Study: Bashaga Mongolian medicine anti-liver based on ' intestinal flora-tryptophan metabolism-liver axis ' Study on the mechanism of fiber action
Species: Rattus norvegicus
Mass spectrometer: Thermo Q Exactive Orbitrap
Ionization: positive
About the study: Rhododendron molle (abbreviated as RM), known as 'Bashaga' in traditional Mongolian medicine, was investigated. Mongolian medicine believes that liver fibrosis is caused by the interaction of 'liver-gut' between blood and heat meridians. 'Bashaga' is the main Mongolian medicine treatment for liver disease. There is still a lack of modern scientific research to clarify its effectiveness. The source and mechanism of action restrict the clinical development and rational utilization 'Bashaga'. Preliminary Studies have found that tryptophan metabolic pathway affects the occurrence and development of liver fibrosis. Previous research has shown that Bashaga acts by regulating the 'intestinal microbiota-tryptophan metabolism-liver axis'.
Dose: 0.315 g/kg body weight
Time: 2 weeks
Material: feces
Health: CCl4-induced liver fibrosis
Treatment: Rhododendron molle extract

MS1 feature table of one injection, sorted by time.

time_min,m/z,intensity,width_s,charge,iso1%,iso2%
2.76,216.1232,6.7e5,10,-,-,-
2.76,244.1182,6.7e5,27,-,-,-
2.76,218.1137,6.6e5,8,-,-,-
2.76,254.1136,6.4e5,8,-,-,-
2.76,134.0603,6.3e5,13,-,-,-
2.76,226.1187,6.3e5,13,-,-,-
2.76,128.0708,6.2e5,23,-,-,-
2.76,266.0885,6.1e5,6,-,-,-
2.76,123.0556,5.9e5,10,-,-,-
2.76,289.1503,5.9e5,10,-,-,-
2.76,214.1439,5.9e5,13,-,-,-
2.76,218.1025,5.9e5,13,-,-,-
2.76,303.1550,5.9e5,13,-,-,-
2.76,316.1503,5.8e5,17,-,-,-
2.76,228.0868,5.8e5,15,-,-,-
2.76,275.1239,5.7e5,10,-,-,-
2.76,318.1548,5.7e5,13,-,-,-
2.76,185.1286,5.5e5,23,-,-,-
2.76,142.0613,5.4e5,10,-,-,-
2.76,236.1132,5.3e5,13,-,-,-
2.76,157.1337,5.1e5,6,-,-,-
2.76,317.1708,5.1e5,13,-,-,-
2.76,112.0510,5.1e5,14,-,-,-
2.76,172.0970,5.1e5,15,-,-,-
2.76,288.1557,5.0e5,17,-,-,-
2.76,128.1073,5.0e5,10,-,-,-
2.76,197.0925,4.9e5,15,-,-,-
2.76,222.0875,4.8e5,6,-,-,-
2.76,157.0974,4.7e5,10,-,-,-
2.76,278.1135,4.6e5,17,-,-,-
2.76,150.0551,4.6e5,15,-,-,-
2.76,201.0871,4.6e5,8,-,-,-
2.76,234.0981,4.6e5,15,-,-,-
2.76,291.1380,4.3e5,6,-,-,-
2.76,228.0979,4.3e5,6,-,-,-
2.76,187.1443,4.2e5,25,-,-,-
2.76,114.0666,4.0e5,34,-,-,-
2.76,276.1442,4.0e5,10,-,-,-
2.76,280.1754,4.0e5,6,-,-,-
2.76,250.1110,4.0e5,6,-,-,-
2.76,169.1336,3.9e5,8,-,-,-
2.76,333.1655,3.7e5,6,-,-,-
2.76,357.1654,3.7e5,15,-,-,-
2.76,155.0339,3.6e5,10,-,-,-
2.76,212.1394,3.4e5,10,-,-,-
2.76,175.1191,3.4e5,6,-,-,-
2.76,110.0605,3.4e5,16,-,-,-
2.76,289.1757,3.2e5,15,-,-,-
2.76,373.1968,3.0e5,15,-,-,-
2.76,274.0922,2.8e5,6,-,-,-
2.80,152.0568,2.6e6,10,-,-,-
2.80,267.1340,2.5e6,15,1,21,-
2.80,252.1092,2.4e6,8,-,-,-
2.80,121.0651,2.2e6,10,-,-,-
2.80,245.1608,2.1e6,8,-,-,-
2.80,138.0551,1.9e6,13,-,-,-
2.80,172.1082,1.6e6,13,-,-,-
2.80,186.0762,1.6e6,15,-,-,-
2.80,244.1292,1.4e6,15,-,-,-
2.80,213.1234,1.3e6,17,-,-,-
2.80,118.0655,1.3e6,13,-,-,-
2.80,259.1290,1.2e6,15,-,-,-
2.80,274.1398,1.2e6,13,-,-,-
2.80,190.0711,1.2e6,10,-,-,-
2.80,342.1660,1.1e6,13,-,-,-
2.80,260.1970,1.1e6,13,-,-,-
2.80,283.1290,1.1e6,17,-,-,-
2.80,246.1448,1.1e6,15,-,-,-
2.80,324.1918,9.9e5,8,-,-,-
2.80,314.1709,9.9e5,10,-,-,-
2.80,160.1444,9.8e5,8,-,-,-
2.80,211.1079,9.4e5,21,-,-,-
2.80,227.1028,8.8e5,19,-,-,-
2.80,171.1129,8.8e5,13,-,-,-
2.80,127.5971,8.3e5,8,-,-,-
2.80,237.1234,8.2e5,30,-,-,-
2.80,342.1548,8.1e5,8,-,-,-
2.80,286.1286,7.4e5,13,-,-,-
2.80,287.1240,7.2e5,13,-,-,-
2.80,300.1448,6.9e5,14,-,-,-
2.80,371.1814,6.6e5,15,-,-,-
2.80,315.1550,6.4e5,13,-,-,-
2.80,265.1183,6.1e5,19,-,-,-
2.80,312.1554,6.0e5,21,-,-,-
2.80,258.1450,5.7e5,15,-,-,-
2.80,262.1290,5.3e5,13,-,-,-
2.80,140.0343,4.9e5,15,-,-,-
2.80,172.0605,4.7e5,14,-,-,-
2.80,142.0864,4.7e5,19,-,-,-
2.80,327.1551,4.3e5,17,-,-,-
2.80,344.1812,4.0e5,30,-,-,-
2.80,285.1560,3.9e5,13,-,-,-
2.80,258.1339,3.9e5,8,-,-,-
2.80,243.1704,3.6e5,13,-,-,-
2.80,306.1450,3.5e5,15,-,-,-
2.80,242.1386,3.2e5,30,-,-,-
2.80,124.0760,2.9e5,27,-,-,-
2.80,248.1029,2.7e5,15,-,-,-
2.83,190.1439,2.8e6,8,-,-,-
2.83,355.1864,2.5e6,10,-,-,-
2.83,194.1178,2.1e6,8,-,-,-
2.83,167.1180,2.0e6,8,-,-,-
2.83,212.0919,2.0e6,15,-,-,-
2.83,225.1234,1.8e6,21,-,-,-
2.83,313.1758,1.7e6,13,-,-,-
2.83,194.0813,1.6e6,10,-,-,-
2.83,144.0657,1.6e6,13,-,-,-
2.83,137.1075,1.6e6,8,-,-,-
2.83,229.1185,1.5e6,13,-,-,-
2.83,354.2024,1.5e6,10,-,-,-
2.83,257.1132,1.4e6,13,-,-,-
2.83,216.1595,1.4e6,8,-,-,-
2.83,195.1130,1.3e6,17,-,-,-
2.83,285.1446,1.3e6,15,-,-,-
2.83,298.1763,1.3e6,15,-,-,-
2.83,262.1110,1.3e6,8,-,-,-
2.83,214.1187,1.2e6,13,-,-,-
2.83,241.1183,1.1e6,15,-,-,-
2.83,242.1024,1.1e6,15,-,-,-
2.83,253.0819,1.1e6,6,-,-,-
2.83,253.1183,1.1e6,23,-,-,-
2.83,199.1079,1.1e6,17,-,-,-
2.83,198.0763,1.1e6,15,-,-,-
2.83,182.1178,1.0e6,8,-,-,-
2.83,218.1388,1.0e6,15,-,-,-
2.83,239.1142,1.0e6,6,-,-,-
2.83,240.1343,9.8e5,13,-,-,-
2.83,238.1075,9.8e5,13,-,-,-
2.83,183.1130,9.4e5,13,-,-,-
2.83,221.1285,9.4e5,8,-,-,-
2.83,212.1030,9.3e5,10,-,-,-
2.83,294.1183,9.2e5,8,-,-,-
2.83,269.1133,9.1e5,13,-,-,-
2.83,151.0616,8.9e5,16,-,-,-
2.83,230.1025,8.6e5,13,-,-,-
2.83,260.1494,8.5e5,15,-,-,-
2.83,300.1556,8.4e5,13,-,-,-
2.83,239.1027,8.4e5,10,-,-,-
2.83,242.1134,8.3e5,21,-,-,-
2.83,270.1338,7.9e5,10,-,-,-
2.83,219.1340,7.8e5,21,-,-,-
2.83,343.1864,7.7e5,21,-,-,-
2.83,160.0969,7.7e5,8,-,-,-
2.83,284.1607,7.5e5,15,-,-,-
2.83,271.1289,7.4e5,15,-,-,-
2.83,159.1494,7.3e5,13,-,-,-
2.83,310.1761,7.1e5,15,-,-,-
2.83,287.1601,6.8e5,15,-,-,-
2.83,309.1446,6.8e5,23,-,-,-
2.83,296.1606,6.7e5,23,-,-,-
2.83,256.1292,6.7e5,15,-,-,-
2.83,270.1449,6.6e5,19,-,-,-
2.83,341.1709,6.5e5,15,-,-,-
2.83,288.2030,6.5e5,13,-,-,-
2.83,210.0763,6.5e5,13,-,-,-
2.83,266.1498,6.4e5,17,-,-,-
2.83,259.1654,6.4e5,15,-,-,-
2.83,207.1129,6.2e5,19,-,-,-
2.83,399.1759,6.1e5,13,-,-,-
2.83,282.1449,6.0e5,15,-,-,-
2.83,216.0868,5.7e5,15,-,-,-
2.83,211.1442,5.5e5,27,-,-,-
2.83,127.0392,5.3e5,23,-,-,-
2.83,204.1238,5.3e5,23,-,-,-
2.83,340.1865,5.3e5,23,-,-,-
2.83,330.1657,5.2e5,21,-,-,-
2.83,348.1773,5.1e5,8,-,-,-
2.83,224.1395,5.0e5,15,-,-,-
2.83,185.0923,5.0e5,13,-,-,-
2.83,353.1709,5.0e5,17,-,-,-
2.83,325.1394,4.9e5,15,-,-,-
2.83,254.1024,4.9e5,30,-,-,-
2.83,301.1504,4.8e5,27,-,-,-
2.83,298.1397,4.7e5,19,-,-,-
2.83,111.0444,4.6e5,23,-,-,-
2.83,339.1552,4.4e5,25,-,-,-
2.83,312.1444,4.4e5,21,-,-,-
2.83,313.1395,4.2e5,30,-,-,-
2.83,182.0677,4.2e5,10,-,-,-
2.83,294.1449,4.1e5,15,-,-,-
2.83,256.0815,3.9e5,15,-,-,-
2.83,252.1343,3.9e5,17,-,-,-
2.83,312.1917,3.9e5,15,-,-,-
2.83,296.1498,3.9e5,15,-,-,-
2.83,369.1660,3.8e5,10,-,-,-
2.83,299.1243,3.8e5,30,-,-,-
2.83,167.0821,3.8e5,21,-,-,-
2.83,328.1866,3.7e5,13,-,-,-
2.83,212.1281,3.6e5,19,-,-,-
2.83,359.1813,3.6e5,15,-,-,-
2.83,168.1021,3.4e5,17,-,-,-
2.83,317.1344,3.4e5,13,-,-,-
2.83,273.1081,3.2e5,13,-,-,-
2.83,129.1025,3.0e5,15,-,-,-
2.83,285.1082,2.9e5,17,-,-,-
2.83,122.0603,2.6e5,32,-,-,-
2.87,215.1392,2.2e6,8,-,-,-
2.87,228.1344,1.9e6,13,-,-,-
2.87,148.0394,1.9e6,8,-,-,-
2.87,253.1547,1.3e6,19,-,-,-
2.87,184.1082,1.1e6,13,-,-,-
2.87,115.9645,9.0e5,38,-,-,-
2.87,256.1180,8.8e5,21,-,-,-
2.87,154.0863,8.4e5,13,-,-,-
2.87,252.1230,8.0e5,19,-,-,-
2.87,169.0973,7.7e5,21,-,-,-
2.87,208.0968,7.6e5,15,-,-,-
2.87,216.1344,7.6e5,10,-,-,-
2.87,264.1342,7.5e5,19,-,-,-
2.87,233.0919,7.2e5,8,-,-,-
2.87,266.1385,5.9e5,15,-,-,-
2.87,278.1500,5.8e5,13,-,-,-
2.87,228.1233,5.8e5,13,-,-,-
2.87,117.9599,4.7e5,40,-,-,-
2.87,263.1030,4.6e5,11,-,-,-
2.87,318.1661,4.5e5,15,-,-,-
2.87,301.1397,4.5e5,17,-,-,-
2.87,193.0973,4.4e5,17,-,-,-
2.87,331.1504,3.9e5,15,-,-,-
2.87,191.1179,3.6e5,15,-,-,-
2.90,254.1387,2.1e6,8,-,-,-
2.90,127.0505,1.9e6,8,-,-,-
2.90,251.1390,1.8e6,17,-,-,-
2.90,217.1548,1.8e6,10,-,-,-
2.90,280.1657,1.6e6,8,-,-,-
2.90,281.1496,1.6e6,19,-,-,-
2.90,324.1806,1.6e6,8,1,20,-
2.90,181.1337,9.8e5,11,-,-,-
2.90,241.1547,6.7e5,19,-,-,-
2.90,284.1493,4.9e5,27,-,-,-
2.90,326.1709,4.5e5,21,-,-,-
2.90,238.1438,4.4e5,13,-,-,-
2.90,173.1287,4.0e5,21,-,-,-
2.90,204.1596,4.0e5,15,-,-,-
2.94,248.1140,1.3e6,8,-,-,-
2.94,154.0499,1.3e6,11,-,-,-
2.94,208.1333,8.9e5,15,-,-,-
2.94,284.1241,5.4e5,19,-,-,-
2.94,272.1606,4.9e5,25,-,-,-
2.94,338.1709,4.5e5,17,-,-,-
2.94,311.1237,4.2e5,11,-,-,-
2.94,214.1075,3.9e5,25,-,-,-
2.94,213.0871,3.3e5,23,-,-,-
2.97,260.1605,1.0e6,13,-,-,-
2.97,200.0919,8.3e5,15,-,-,-
2.97,279.1339,8.3e5,17,-,-,-
2.97,206.1176,5.7e5,9,-,-,-
2.97,199.1442,5.6e5,21,-,-,-
2.97,282.1814,5.0e5,23,-,-,-
2.97,107.0496,4.9e5,11,-,-,-
2.97,301.1758,4.5e5,25,-,-,-
2.97,180.0657,4.2e5,23,-,-,-
2.97,511.2915,4.1e5,9,-,-,-
2.97,190.0863,3.9e5,9,-,-,-
2.97,350.1711,3.8e5,11,-,-,-
2.97,139.0755,3.8e5,25,-,-,-
2.97,322.1761,3.7e5,40,-,-,-
2.97,236.1030,3.4e5,21,-,-,-
2.97,268.1180,3.3e5,36,-,-,-
2.97,213.1597,2.8e5,32,-,-,-
3.01,227.9954,2.7e6,9,-,-,-
3.01,149.0599,2.2e6,9,-,-,-
3.01,265.1547,1.6e6,21,-,-,-
3.01,103.0547,1.6e6,9,-,-,-
3.01,131.0493,1.5e6,9,-,-,-
3.01,233.1496,1.1e6,11,-,-,-
3.01,202.1075,1.0e6,13,-,-,-
3.01,148.1122,8.6e5,13,-,-,-
3.01,142.1228,6.0e5,13,-,-,-
3.01,219.1130,5.5e5,13,-,-,-
3.01,242.1498,5.1e5,23,-,-,-
3.01,220.1084,4.3e5,9,-,-,-
3.01,255.1702,3.8e5,17,-,-,-
3.01,360.2129,3.3e5,26,-,-,-
3.01,293.1138,2.6e5,21,-,-,-
3.01,178.0500,2.2e5,13,-,-,-
3.04,111.9688,1.9e6,50,-,-,-
3.04,250.2013,1.3e6,17,-,-,-
3.04,140.0707,1.1e6,15,-,-,-
3.04,110.5221,1.1e6,11,-,-,-
3.04,189.1235,1.1e6,11,-,-,-
3.04,173.1650,8.6e5,9,-,-,-
3.04,339.1916,8.5e5,11,-,-,-
3.04,184.0970,7.6e5,21,-,-,-
3.04,267.1703,7.5e5,26,-,-,-
3.04,218.0925,7.4e5,13,-,-,-
3.04,116.0710,7.3e5,36,-,-,-
3.04,314.2073,6.9e5,9,-,-,-
3.04,236.1280,6.1e5,11,-,-,-
3.04,355.1500,5.8e5,19,-,-,-
3.04,233.1285,5.8e5,15,-,-,-
3.04,348.1555,5.6e5,11,-,-,-
3.04,362.1707,5.4e5,11,-,-,-
3.04,391.1863,4.5e5,11,-,-,-
3.04,280.1546,4.4e5,19,-,-,-
3.04,183.0766,4.4e5,15,-,-,-
3.04,155.0703,4.3e5,9,-,-,-
3.04,198.1238,4.3e5,17,-,-,-
3.04,293.1495,4.3e5,25,-,-,-
3.04,362.2073,4.2e5,13,-,-,-
3.04,337.1755,4.1e5,38,-,-,-
3.04,292.1293,3.2e5,17,-,-,-
3.04,277.1547,3.1e5,26,-,-,-
3.04,331.1653,2.8e5,13,-,-,-
3.04,294.1339,2.3e5,13,-,-,-
3.08,257.1860,1.6e6,9,-,-,-
3.08,206.0449,1.5e6,11,-,-,-
3.08,281.1860,1.2e6,11,-,-,-
3.08,304.1866,5.5e5,13,-,-,-
3.08,228.0690,4.7e5,9,-,-,-
3.08,291.1338,4.4e5,15,-,-,-
3.08,264.1594,4.3e5,13,-,-,-
3.08,274.1762,2.9e5,19,-,-,-
3.08,296.1967,2.9e5,11,-,-,-
3.08,116.9723,2.8e5,19,-,-,-
3.08,250.1438,2.5e5,21,-,-,-
3.08,352.1866,2.4e5,21,-,-,-
3.08,113.9599,2.4e5,15,-,-,-
3.08,252.1595,2.2e5,13,-,-,-
3.11,305.1706,2.1e6,13,1,13,-
3.11,190.0500,1.1e6,9,-,-,-
3.11,172.5202,9.8e5,9,-,-,-
3.11,381.2270,8.7e5,13,-,-,-
3.11,324.2171,4.6e5,11,-,-,-
3.11,130.0653,3.7e5,34,-,-,-
3.11,144.0446,3.2e5,17,-,-,-
3.11,161.0122,2.6e5,17,-,-,-
3.15,230.0483,1.4e6,6,-,-,-
3.15,146.1177,1.3e6,11,-,-,-
3.15,146.0602,1.2e6,11,-,-,-
3.15,311.1602,1.1e6,34,-,-,-
3.15,345.1810,6.4e5,9,-,-,-
3.15,183.1018,6.1e5,19,-,-,-
3.15,383.1815,5.3e5,15,-,-,-
3.15,235.1441,5.1e5,26,-,-,-
3.15,236.0553,4.5e5,9,-,-,-
3.15,285.1807,3.5e5,13,-,-,-
3.15,262.1651,2.7e5,21,-,-,-
3.15,132.0810,2.6e5,13,-,-,-
3.18,237.1598,2.6e6,17,1,12,-
3.18,234.1239,2.6e6,13,-,-,-
3.18,385.1757,2.4e6,9,-,-,-
3.18,297.1809,2.0e6,11,-,-,-
3.18,190.1340,1.7e6,9,-,-,-
3.18,248.1493,1.6e6,9,-,-,-
3.18,319.1653,1.5e6,13,-,-,-
3.18,168.0657,1.3e6,9,-,-,-
3.18,134.0966,1.2e6,13,-,-,-
3.18,213.1962,1.1e6,9,-,-,-
3.18,311.1963,1.1e6,11,-,-,-
3.18,335.1602,1.0e6,11,-,-,-
3.18,281.0220,1.0e6,9,-,-,-
3.18,155.9907,9.4e5,38,-,-,-
3.18,114.9674,8.5e5,50,-,-,-
3.18,172.9565,8.2e5,42,-,-,-
3.18,321.1808,7.1e5,13,-,-,-
3.18,198.1126,5.5e5,21,-,-,-
3.18,249.1233,4.7e5,30,-,-,-
3.18,112.9672,4.7e5,53,-,-,-
3.18,222.1490,4.6e5,19,-,-,-
3.18,227.1755,3.9e5,13,-,-,-
3.18,328.2230,3.5e5,13,-,-,-
3.18,288.1807,3.4e5,15,-,-,-
3.18,337.1395,3.2e5,21,-,-,-
3.18,174.9535,3.2e5,32,-,-,-
3.18,287.8890,3.1e5,13,-,-,-
3.18,155.9873,2.9e5,47,-,-,-
3.18,253.0271,2.9e5,13,-,-,-
3.18,287.1391,2.8e5,13,-,-,-
3.18,303.1342,2.7e5,28,-,-,-
3.18,133.0649,2.6e5,24,-,-,-
3.18,291.1704,2.5e5,19,-,-,-
3.18,311.1060,2.4e5,9,-,-,-
3.18,316.1867,2.4e5,19,-,-,-
3.22,180.1020,2.4e6,11,-,-,-
3.22,220.1545,2.4e6,9,-,-,-
3.22,171.9931,2.0e6,44,-,-,-
3.22,263.1389,1.2e6,15,-,-,-
3.22,249.1597,1.2e6,13,-,-,-
3.22,260.1031,1.0e6,9,-,-,-
3.22,266.1751,6.5e5,15,-,-,-
3.22,332.2179,5.6e5,11,-,-,-
3.22,288.1917,5.5e5,9,-,-,-
3.22,321.1447,5.5e5,15,-,-,-
3.22,295.1290,5.5e5,13,-,-,-
3.22,178.9908,5.2e5,69,-,-,-
3.22,307.1654,5.1e5,15,-,-,-
3.22,457.1963,4.7e5,17,-,-,-
3.22,278.1138,4.5e5,9,-,-,-
3.22,280.0816,4.3e5,9,-,-,-
3.22,305.1496,3.5e5,26,-,-,-
3.22,277.1183,3.3e5,28,-,-,-
3.22,188.1646,3.3e5,9,-,-,-
3.22,376.1391,3.1e5,11,-,-,-
3.22,296.1856,2.7e5,13,-,-,-
3.22,301.0853,2.7e5,13,-,-,-
3.22,261.1233,2.6e5,19,-,-,-
3.22,245.1286,2.6e5,11,-,-,-
3.22,225.1599,2.5e5,17,-,-,-
3.22,141.0911,2.4e5,15,-,-,-
